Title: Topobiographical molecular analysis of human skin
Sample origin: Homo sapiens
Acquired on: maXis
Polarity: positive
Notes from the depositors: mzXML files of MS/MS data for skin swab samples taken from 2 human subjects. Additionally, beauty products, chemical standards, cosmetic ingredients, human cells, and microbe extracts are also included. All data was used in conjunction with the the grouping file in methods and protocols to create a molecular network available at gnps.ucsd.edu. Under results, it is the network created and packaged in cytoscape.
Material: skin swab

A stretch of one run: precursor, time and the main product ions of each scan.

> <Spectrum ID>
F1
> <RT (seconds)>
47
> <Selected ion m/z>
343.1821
mass       abundance
105.034    55
106.036    5
136.069    4
137.028    4
139.016    4
159.118    4
163.076    100
164.079    12
170.098    3
182.090    4
183.099    8
184.104    6
194.006    4
208.019    4
273.196    3
275.102    4
313.993    4
317.069    4
329.123    4
341.096    4
$$$$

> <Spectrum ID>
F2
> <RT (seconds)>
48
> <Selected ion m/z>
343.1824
mass       abundance
74.884     4
99.063     4
105.033    47
105.056    4
106.035    5
109.105    5
124.918    4
157.088    4
163.075    100
164.003    4
164.079    22
176.104    4
181.080    4
183.099    4
184.111    6
221.120    5
247.126    4
259.024    4
262.092    5
278.167    6
281.133    4
302.980    4
315.146    4
319.936    4
327.218    5
$$$$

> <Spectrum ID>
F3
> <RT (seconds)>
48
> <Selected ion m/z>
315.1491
mass       abundance
103.032    6
105.034    48
106.036    8
149.061    100
150.062    18
157.084    6
177.092    6
183.104    13
201.123    6
202.039    6
212.131    6
215.130    8
243.235    6
246.985    7
255.135    6
261.156    6
262.012    6
296.947    7
$$$$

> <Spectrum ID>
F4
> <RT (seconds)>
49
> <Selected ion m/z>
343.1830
mass       abundance
81.066     4
105.033    42
106.037    5
136.071    3
163.075    100
164.078    21
165.084    6
181.080    4
183.103    8
184.103    5
185.165    5
202.123    4
203.218    4
245.117    5
251.010    4
296.190    4
315.093    3
340.197    4
341.269    4
$$$$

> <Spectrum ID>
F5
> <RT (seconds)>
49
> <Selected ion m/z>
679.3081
mass       abundance
108.056    3
163.076    4
277.074    3
290.924    4
292.037    4
322.966    3
337.104    41
338.111    12
339.111    3
339.783    3
365.134    100
366.142    16
366.987    3
367.139    12
407.001    3
497.091    3
539.000    3
541.999    4
568.206    3
$$$$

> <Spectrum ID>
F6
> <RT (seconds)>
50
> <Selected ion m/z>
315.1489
mass       abundance
105.033    25
106.035    5
125.098    3
149.060    100
150.065    12
177.089    3
183.997    3
218.070    3
259.024    3
$$$$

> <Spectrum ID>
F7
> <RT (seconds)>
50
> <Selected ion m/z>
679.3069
mass       abundance
105.033    8
150.064    5
239.088    3
246.033    3
336.234    3
337.105    58
338.106    19
339.110    9
356.952    3
365.136    100
366.138    15
367.140    4
382.928    3
422.083    3
472.971    3
503.490    4
531.122    3
537.076    3
549.067    4
620.062    3
$$$$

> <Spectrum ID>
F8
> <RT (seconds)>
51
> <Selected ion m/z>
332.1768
mass       abundance
105.033    26
106.037    4
149.059    100
150.064    12
234.999    3
$$$$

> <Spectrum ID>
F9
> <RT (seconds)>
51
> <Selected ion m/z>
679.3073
mass       abundance
141.997    4
149.072    4
164.069    4
167.070    3
179.007    4
330.003    4
337.106    70
338.107    6
363.154    3
365.135    100
366.139    30
367.145    6
444.470    4
450.847    3
489.967    3
571.547    4
582.182    3
642.062    4
663.441    4
$$$$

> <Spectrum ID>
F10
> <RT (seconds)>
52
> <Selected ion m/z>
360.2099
mass       abundance
105.034    30
163.076    100
164.077    10
$$$$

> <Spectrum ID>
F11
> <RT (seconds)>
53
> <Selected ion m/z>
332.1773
mass       abundance
105.033    31
120.099    3
143.061    4
149.060    100
150.062    18
155.041    3
187.025    4
254.044    4
254.094    3
281.857    3
302.067    4
304.945    4
313.204    3
$$$$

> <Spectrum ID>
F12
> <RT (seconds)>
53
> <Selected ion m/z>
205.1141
mass       abundance
115.053    11
116.054    3
117.058    6
118.066    10
130.065    3
132.082    6
142.065    5
143.071    3
144.081    10
146.060    39
147.064    5
159.090    9
170.061    3
188.070    100
189.072    16
$$$$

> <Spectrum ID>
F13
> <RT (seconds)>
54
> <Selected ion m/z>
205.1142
mass       abundance
105.033    7
115.052    10
117.057    15
118.065    8
132.080    6
142.066    4
143.074    6
144.081    8
146.059    23
147.066    7
159.092    5
188.070    100
189.075    10
$$$$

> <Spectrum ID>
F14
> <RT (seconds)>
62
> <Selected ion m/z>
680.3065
mass       abundance
337.105    49
338.110    12
365.135    100
366.137    22
367.134    8
$$$$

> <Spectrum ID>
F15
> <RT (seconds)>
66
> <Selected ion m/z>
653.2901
mass       abundance
125.096    5
163.078    5
193.063    4
205.104    6
267.160    5
283.150    4
337.105    100
338.108    24
339.114    11
340.122    5
365.143    4
467.796    5
469.311    4
564.510    5
590.544    5
631.566    4
$$$$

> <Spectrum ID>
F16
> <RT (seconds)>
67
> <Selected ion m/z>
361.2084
mass       abundance
105.034    32
106.036    7
163.075    100
164.079    12
205.096    3
313.099    3
$$$$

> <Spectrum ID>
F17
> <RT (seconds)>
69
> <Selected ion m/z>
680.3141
mass       abundance
163.076    4
203.014    3
337.104    54
338.108    10
340.014    4
340.106    4
353.187    4
365.087    3
365.135    100
365.222    7
366.139    30
367.138    4
374.036    4
513.146    3
530.682    4
$$$$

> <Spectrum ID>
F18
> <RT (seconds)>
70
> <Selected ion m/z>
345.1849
mass       abundance
105.034    40
106.037    11
107.040    3
136.074    4
137.012    3
157.081    4
163.075    100
164.077    11
165.077    3
183.099    7
184.105    5
185.116    4
187.036    3
211.133    3
215.039    3
286.038    3
299.003    3
304.026    3
307.049    4
327.128    3
$$$$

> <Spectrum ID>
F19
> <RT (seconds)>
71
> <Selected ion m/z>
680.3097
mass       abundance
337.105    50
338.108    9
365.137    100
366.139    31
367.140    3
$$$$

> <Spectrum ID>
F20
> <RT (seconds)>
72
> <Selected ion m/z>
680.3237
mass       abundance
188.027    3
337.105    36
338.107    12
365.136    100
366.137    27
367.139    4
$$$$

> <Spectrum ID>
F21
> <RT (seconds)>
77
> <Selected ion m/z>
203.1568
mass       abundance
91.056     8
103.054    7
105.074    8
111.044    7
112.075    8
113.012    7
115.056    16
115.984    9
116.050    8
117.054    7
117.074    7
118.065    10
130.066    5
140.108    6
141.089    7
142.064    14
142.137    7
143.072    9
144.079    15
146.060    24
149.099    6
157.093    8
167.034    9
167.067    7
184.119    8
187.030    6
188.071    100
197.014    7
$$$$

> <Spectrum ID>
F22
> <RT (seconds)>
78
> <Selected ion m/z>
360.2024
mass       abundance
105.033    37
157.056    3
163.075    100
164.079    16
207.148    4
278.011    3
282.782    4
301.117    3
310.715    3
337.102    3
$$$$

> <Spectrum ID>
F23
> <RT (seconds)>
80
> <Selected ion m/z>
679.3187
mass       abundance
337.105    54
338.107    14
365.136    100
366.140    25
367.139    7
$$$$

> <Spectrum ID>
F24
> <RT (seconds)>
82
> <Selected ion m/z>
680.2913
mass       abundance
125.100    4
166.090    4
171.033    3
288.116    4
336.883    4
337.104    58
338.107    19
365.135    100
366.138    29
367.136    9
394.922    4
405.009    4
507.070    3
522.897    4
529.212    3
595.555    3
603.241    3
$$$$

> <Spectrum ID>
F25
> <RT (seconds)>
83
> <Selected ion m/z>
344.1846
mass       abundance
104.995    4
105.034    68
106.036    6
126.027    4
136.076    4
151.013    4
163.075    100
164.079    21
165.083    5
181.045    4
183.098    19
196.141    6
201.117    4
218.000    5
234.073    4
235.117    4
245.086    5
288.092    4
291.049    4
326.164    4
326.980    4
$$$$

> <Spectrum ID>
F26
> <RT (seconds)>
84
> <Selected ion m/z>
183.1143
mass       abundance
97.969     53
99.969     28
106.034    28
113.963    100
116.975    28
123.046    64
125.058    47
130.022    26
137.059    35
137.103    26
137.133    34
137.984    27
141.958    86
142.961    24
147.079    28
149.097    27
157.994    35
159.970    53
161.970    19
162.066    38
163.940    34
165.085    42
168.969    26
169.031    26
181.082    24
$$$$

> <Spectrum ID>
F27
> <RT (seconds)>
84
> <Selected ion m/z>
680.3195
mass       abundance
160.993    3
161.962    3
337.106    62
338.110    11
339.108    6
345.931    3
365.136    100
366.142    33
366.187    4
367.145    9
400.974    4
450.939    3
461.484    3
461.919    3
499.114    4
584.443    4
601.104    4
$$$$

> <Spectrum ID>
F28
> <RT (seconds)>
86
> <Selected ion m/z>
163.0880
mass       abundance
105.033    100
107.085    10
108.079    8
109.065    8
116.050    10
127.056    9
138.049    10
139.049    10
139.983    14
140.985    8
143.039    12
144.078    9
154.970    8
161.065    10
$$$$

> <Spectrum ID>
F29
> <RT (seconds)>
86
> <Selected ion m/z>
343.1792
mass       abundance
105.033    38
106.038    5
163.076    100
164.078    11
183.100    17
189.121    4
301.148    5
$$$$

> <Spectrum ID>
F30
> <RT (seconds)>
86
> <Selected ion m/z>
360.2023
mass       abundance
91.055     4
105.034    30
106.037    7
140.000    3
163.037    5
163.075    100
164.078    15
165.080    4
199.997    3
210.048    4
218.106    4
221.075    3
258.141    4
265.045    3
313.204    4
341.272    3
344.151    3
$$$$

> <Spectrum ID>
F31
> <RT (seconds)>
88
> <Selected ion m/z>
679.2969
mass       abundance
206.031    4
310.897    4
336.245    4
336.941    5
337.106    49
338.105    12
365.137    100
366.138    41
374.109    3
521.157    4
581.625    5
607.203    4
$$$$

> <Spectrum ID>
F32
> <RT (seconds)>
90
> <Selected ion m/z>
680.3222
mass       abundance
337.105    41
338.104    15
339.111    4
365.136    100
366.136    36
367.140    6
484.184    3
$$$$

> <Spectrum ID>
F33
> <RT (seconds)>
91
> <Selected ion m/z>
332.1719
mass       abundance
95.085     5
105.033    36
106.036    5
121.029    6
138.003    5
149.060    100
150.064    18
171.012    7
198.078    5
213.158    4
219.998    7
225.153    5
244.079    6
255.030    5
272.017    5
281.126    5
289.028    7
289.075    5
293.030    5
313.138    5
$$$$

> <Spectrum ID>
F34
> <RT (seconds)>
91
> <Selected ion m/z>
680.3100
mass       abundance
337.104    58
338.105    13
339.108    4
365.136    100
366.138    19
367.140    4
455.070    3
$$$$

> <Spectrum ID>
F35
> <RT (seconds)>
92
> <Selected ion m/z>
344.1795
mass       abundance
105.033    68
106.031    4
125.096    4
129.092    4
145.077    4
162.973    3
163.075    100
164.079    18
165.078    4
179.971    4
183.111    4
201.185    4
215.022    4
283.029    4
291.158    4
302.136    4
305.181    5
321.192    4
$$$$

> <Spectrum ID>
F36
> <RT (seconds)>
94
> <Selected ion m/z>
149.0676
mass       abundance
105.033    100
109.958    18
111.985    21
115.052    18
117.040    25
121.064    18
124.048    17
130.031    17
130.056    22
131.049    18
132.085    23
133.091    18
137.963    19
147.117    18
147.158    19
$$$$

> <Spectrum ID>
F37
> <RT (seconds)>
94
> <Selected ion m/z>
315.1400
mass       abundance
87.003     5
91.055     5
105.033    26
149.060    100
150.062    23
151.069    5
157.078    5
166.985    5
173.125    5
184.151    5
197.014    5
201.053    5
224.855    5
252.035    6
253.087    8
267.046    5
281.176    5
291.029    6
296.083    4
$$$$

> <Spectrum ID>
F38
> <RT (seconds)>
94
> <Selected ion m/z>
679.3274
mass       abundance
125.096    3
267.056    4
337.106    50
337.160    3
338.112    13
339.146    3
365.135    100
366.138    26
367.414    3
523.297    3
$$$$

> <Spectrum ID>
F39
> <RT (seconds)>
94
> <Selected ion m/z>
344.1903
mass       abundance
105.033    45
106.036    6
163.076    100
164.079    13
183.102    3
244.181    4
255.008    3
285.063    3
$$$$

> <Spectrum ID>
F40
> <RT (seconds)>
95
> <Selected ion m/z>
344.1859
mass       abundance
105.033    44
163.075    100
164.080    31
165.082    5
183.092    5
$$$$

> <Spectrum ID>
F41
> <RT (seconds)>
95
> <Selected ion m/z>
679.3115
mass       abundance
103.131    3
251.017    3
337.104    50
338.110    17
339.110    5
365.135    100
365.366    4
366.137    29
367.144    4
475.070    4
516.529    3
557.198    4
651.999    3
$$$$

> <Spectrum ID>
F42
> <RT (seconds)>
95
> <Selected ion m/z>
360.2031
mass       abundance
105.033    25
110.037    3
163.075    100
164.079    17
165.084    4
181.072    3
183.100    3
199.062    3
301.058    3
301.172    3
325.063    3
357.215    3
358.121    4
$$$$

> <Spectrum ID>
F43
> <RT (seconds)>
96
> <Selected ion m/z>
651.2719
mass       abundance
233.079    4
337.106    100
338.106    28
339.113    10
365.136    6
366.136    4
617.455    3
648.283    4
$$$$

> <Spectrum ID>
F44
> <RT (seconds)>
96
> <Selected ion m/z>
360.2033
mass       abundance
105.033    28
105.070    4
106.034    3
142.056    3
163.076    100
164.080    16
170.072    3
176.061    3
197.025    5
199.060    3
227.126    4
250.093    3
276.012    4
281.169    4
304.039    4
321.128    4
$$$$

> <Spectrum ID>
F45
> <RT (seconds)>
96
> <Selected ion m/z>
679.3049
mass       abundance
105.034    3
163.076    3
217.094    5
328.946    3
337.104    40
338.108    11
339.112    3
365.136    100
366.138    21
367.160    3
378.138    4
380.004    3
389.979    4
395.210    3
535.915    3
546.503    3
551.898    4
658.171    3
$$$$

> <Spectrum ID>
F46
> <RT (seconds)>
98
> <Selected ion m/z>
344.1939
mass       abundance
87.896     4
105.033    35
106.034    4
115.879    4
118.843    4
119.944    4
138.061    4
143.075    4
163.075    100
164.078    13
165.079    7
185.078    4
185.113    3
207.028    4
215.063    4
239.180    4
250.082    3
256.903    4
284.114    3
288.008    4
300.128    4
305.153    4
311.219    4
317.196    4
342.232    4
$$$$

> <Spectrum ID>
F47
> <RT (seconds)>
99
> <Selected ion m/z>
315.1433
mass       abundance
105.033    29
141.030    3
149.060    100
150.063    11
155.069    3
187.980    3
264.030    4
299.006    3
$$$$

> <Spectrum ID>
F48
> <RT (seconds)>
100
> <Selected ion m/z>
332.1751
mass       abundance
105.033    26
106.038    4
110.070    4
141.089    4
149.061    100
150.062    17
151.037    4
151.070    4
174.076    4
181.083    5
201.050    5
201.089    4
227.183    5
244.088    4
289.163    4
295.103    5
$$$$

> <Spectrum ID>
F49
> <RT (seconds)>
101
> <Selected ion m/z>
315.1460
mass       abundance
105.033    20
106.040    3
112.991    4
119.040    4
139.075    4
149.060    100
150.061    13
151.158    5
156.996    4
183.117    4
184.081    4
199.069    4
215.019    3
263.155    4
289.011    3
293.950    3
313.134    3
$$$$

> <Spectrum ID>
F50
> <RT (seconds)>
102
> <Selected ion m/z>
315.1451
mass       abundance
105.034    24
106.038    6
107.850    5
149.060    100
150.062    25
151.067    6
157.088    5
164.977    5
167.034    6
173.140    5
197.005    6
211.064    4
212.134    5
259.033    5
273.140    5
278.081    5
299.120    5
305.001    5
313.148    5
$$$$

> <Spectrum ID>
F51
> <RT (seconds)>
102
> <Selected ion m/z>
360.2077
mass       abundance
104.911    3
104.976    3
105.033    20
106.035    3
116.055    3
132.100    3
163.075    100
163.125    5
164.078    15
221.120    3
250.089    4
302.053    3
343.108    3
$$$$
